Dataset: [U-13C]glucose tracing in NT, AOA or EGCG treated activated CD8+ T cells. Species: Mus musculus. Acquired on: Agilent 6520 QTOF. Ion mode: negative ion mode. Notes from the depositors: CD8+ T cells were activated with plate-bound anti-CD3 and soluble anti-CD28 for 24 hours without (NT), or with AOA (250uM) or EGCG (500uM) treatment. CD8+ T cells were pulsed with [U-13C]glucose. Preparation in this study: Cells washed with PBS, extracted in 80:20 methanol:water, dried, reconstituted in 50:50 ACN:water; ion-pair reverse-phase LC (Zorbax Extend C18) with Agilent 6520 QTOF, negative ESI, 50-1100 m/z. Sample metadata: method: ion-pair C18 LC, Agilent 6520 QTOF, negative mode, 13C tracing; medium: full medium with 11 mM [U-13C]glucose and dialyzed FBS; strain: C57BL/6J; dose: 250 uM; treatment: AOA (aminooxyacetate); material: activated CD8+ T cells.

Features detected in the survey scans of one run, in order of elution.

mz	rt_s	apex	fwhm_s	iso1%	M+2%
594.786	382	1.2e3	2	-	-
378.147	382	1.1e3	1	-	-
110.045	382	2.1e3	3	-	-
100.031	382	1.2e3	3	-	-
583.795	382	1.4e3	5	-	-
890.678	383	3.1e3	5	-	-
442.873	383	3.1e3	5	-	-
874.662	383	2.4e3	5	-	-
580.811	383	1.4e3	4	-	-
884.711	383	2.7e3	5	-	-
868.697	383	2.5e3	5	-	-
584.813	383	1.3e3	5	-	-
748.738	383	4.2e3	5	-	-
617.792	383	1.6e3	3	-	-
654.770	383	1.5e3	5	-	-
726.754	383	1.5e3	3	-	-
546.816	383	1.3e3	5	-	-
643.773	383	1.7e3	3	-	-
683.735	383	1.6e3	3	-	-
1032.619	383	1.3e3	4	-	-
759.730	383	1.2e3	2	-	-
214.933	383	4.2e3	7	-	-
806.682	383	2.4e3	3	-	-
852.680	383	2.3e3	4	-	-
568.795	383	2.0e3	4	-	-
638.753	383	1.6e3	3	-	-
260.892	383	1.4e3	6	-	-
717.732	383	1.2e3	2	-	-
504.818	383	1.2e3	2	-	-
601.775	383	1.2e3	2	-	-
288.886	384	2.4e3	6	-	-
575.786	384	2.3e3	3	-	-
948.629	384	2.2e3	3	26	-
567.779	384	2.2e3	3	-	-
754.706	384	2.1e3	5	-	-
688.759	384	1.9e3	4	-	-
496.807	384	1.9e3	3	-	-
720.720	384	1.9e3	2	-	-
604.756	384	1.6e3	3	-	-
724.721	384	1.4e3	2	-	-
530.798	384	1.4e3	3	-	-
795.689	384	1.3e3	2	-	-
717.727	384	1.3e3	2	-	-
504.814	384	1.3e3	3	-	-
612.762	384	2.9e3	4	-	-
511.801	384	2.6e3	3	-	-
462.812	384	2.4e3	2	-	-
582.773	384	2.3e3	3	-	-
593.764	384	2.0e3	3	-	-
833.680	384	1.9e3	3	-	-
646.757	384	1.6e3	3	-	-
844.678	384	1.6e3	4	-	-
915.652	384	1.3e3	2	-	-
709.723	384	1.2e3	3	-	-
380.853	384	4.1e3	6	-	-
664.737	384	3.1e3	4	-	-
822.690	384	2.8e3	4	-	-
451.821	384	2.7e3	3	-	-
964.633	384	2.3e3	5	-	-
773.706	384	2.0e3	3	-	-
649.743	384	2.0e3	3	-	-
653.743	384	1.8e3	3	-	-
440.830	384	1.6e3	3	-	-
590.781	384	1.6e3	4	-	-
735.704	384	1.3e3	2	-	-
866.656	384	1.3e3	2	-	-
926.639	384	3.5e3	4	-	-
942.649	384	2.7e3	5	-	-
702.731	385	2.7e3	3	-	-
713.723	385	1.8e3	3	-	-
986.618	385	1.5e3	3	-	-
1106.574	385	1.4e3	2	-	-
975.628	385	1.4e3	3	-	-
146.946	385	1.3e3	8	-	-
915.645	385	1.2e3	3	-	-
1035.608	385	1.2e3	2	-	-
691.740	385	3.1e3	3	-	-
571.781	385	2.9e3	3	-	-
604.838	385	2.0e3	2	-	-
675.807	385	1.9e3	1	-	-
686.798	385	1.7e3	1	-	-
746.771	385	1.5e3	3	-	-
757.772	385	1.3e3	3	-	-
855.671	385	1.3e3	2	-	-
724.795	385	1.3e3	1	-	-
800.707	385	4.4e3	5	-	-
560.790	385	4.0e3	3	-	-
489.820	385	3.5e3	3	-	-
379.145	385	3.3e3	2	-	-
631.761	385	3.1e3	3	-	-
238.912	385	3.0e3	7	-	-
931.659	385	2.3e3	2	-	-
340.858	385	1.8e3	7	-	-
664.815	385	1.7e3	2	-	-
615.830	385	1.4e3	2	-	-
669.759	385	4.2e3	2	-	-
729.737	385	3.5e3	2	-	-
1002.631	385	2.9e3	2	-	-
751.719	385	2.8e3	3	-	-
811.700	385	2.7e3	2	-	-
1024.618	385	2.4e3	3	-	-
871.678	385	2.3e3	2	-	-
893.660	385	2.1e3	3	-	-
953.641	385	2.0e3	2	-	-
1062.611	385	1.8e3	2	-	-
1073.599	385	1.5e3	2	-	-
1144.572	385	1.5e3	2	-	-
735.783	385	1.3e3	3	-	-
1084.592	385	1.2e3	3	-	-
980.648	386	4.1e3	2	-	-
789.717	386	3.2e3	2	-	-
849.696	386	3.0e3	2	-	-
909.677	386	2.7e3	2	-	-
467.837	386	2.6e3	4	-	-
920.665	386	2.5e3	2	-	-
1040.627	386	2.1e3	2	-	-
991.640	386	2.0e3	2	-	-
1122.592	386	1.9e3	2	-	-
593.845	386	1.9e3	2	-	-
1051.618	386	1.8e3	2	-	-
907.999	386	1.5e3	1	-	-
1220.567	386	1.3e3	2	-	-
940.657	386	1.3e3	1	-	-
831.377	386	1.2e3	3	-	-
1160.588	386	1.2e3	2	-	-
1111.596	386	1.1e3	2	-	-
1035.291	386	1.1e3	1	-	-
887.695	386	4.2e3	3	-	-
778.725	386	4.2e3	2	18	-
898.684	386	2.9e3	2	-	-
1078.622	386	2.8e3	1	-	-
1018.643	386	2.6e3	2	-	-
969.655	386	2.6e3	2	-	-
1100.607	386	2.2e3	2	-	-
1029.635	386	2.0e3	2	-	-
1089.613	386	1.8e3	2	-	-
871.363	386	1.8e3	1	-	-
878.692	386	1.6e3	2	-	-
1138.608	386	1.6e3	2	-	-
846.027	386	1.6e3	2	-	-
951.333	386	1.5e3	2	-	-
893.345	386	1.4e3	1	-	-
926.002	386	1.4e3	3	-	-
458.851	386	1.4e3	2	-	-
420.144	386	1.3e3	2	-	-
944.005	386	1.3e3	2	-	-
998.654	386	1.2e3	3	-	-
817.738	386	1.2e3	2	-	-
827.713	386	4.5e3	3	-	-
947.674	386	3.5e3	3	-	-
1007.653	386	3.5e3	3	-	-
1176.600	386	3.0e3	2	-	-
1067.630	386	2.9e3	2	35	-
1127.611	386	1.8e3	2	-	-
983.994	386	1.8e3	2	-	-
864.037	386	1.8e3	1	-	-
1198.582	386	1.7e3	2	-	-
969.340	386	1.7e3	3	-	-
1296.556	386	1.7e3	2	-	-
698.767	386	1.6e3	2	-	-
896.696	386	1.5e3	2	-	-
889.370	386	1.5e3	2	-	-
1136.613	386	1.5e3	2	-	-
1016.653	386	1.4e3	2	-	-
1023.981	386	1.4e3	2	-	-
911.355	386	1.3e3	1	-	-
904.021	386	1.3e3	2	-	-
1187.588	386	1.3e3	2	-	-
1063.968	386	1.3e3	2	-	-
918.680	386	1.2e3	2	-	-
338.892	386	1.1e3	4	-	-
996.661	386	4.4e3	2	-	-
1116.622	386	2.9e3	2	-	-
1041.986	386	2.6e3	2	-	-
1067.634	386	2.4e3	4	44	-
1049.312	386	2.2e3	1	-	-
929.355	386	2.2e3	2	-	-
1009.328	386	2.0e3	2	-	-
1089.300	386	1.8e3	2	-	-
1209.257	386	1.7e3	1	-	-
1129.289	386	1.7e3	2	-	-
1249.251	386	1.6e3	2	-	-
1216.584	386	1.4e3	2	-	-
849.382	386	1.3e3	2	-	-
1289.232	386	1.2e3	2	-	-
1336.542	386	1.2e3	1	-	-
1143.936	386	1.2e3	1	-	-
1256.578	386	1.2e3	2	-	-
1103.958	386	1.1e3	2	-	-
824.049	386	1.1e3	3	-	-
1094.638	387	4.5e3	2	25	33
1105.631	387	3.6e3	2	20	-
907.373	387	3.2e3	1	-	-
1114.633	387	3.1e3	1	-	-
196.950	387	3.0e3	2	-	-
1274.577	387	2.9e3	2	-	-
1234.591	387	2.7e3	1	-	-
1074.646	387	2.6e3	1	-	-
1002.000	387	2.5e3	2	-	-
962.016	387	2.5e3	2	-	-
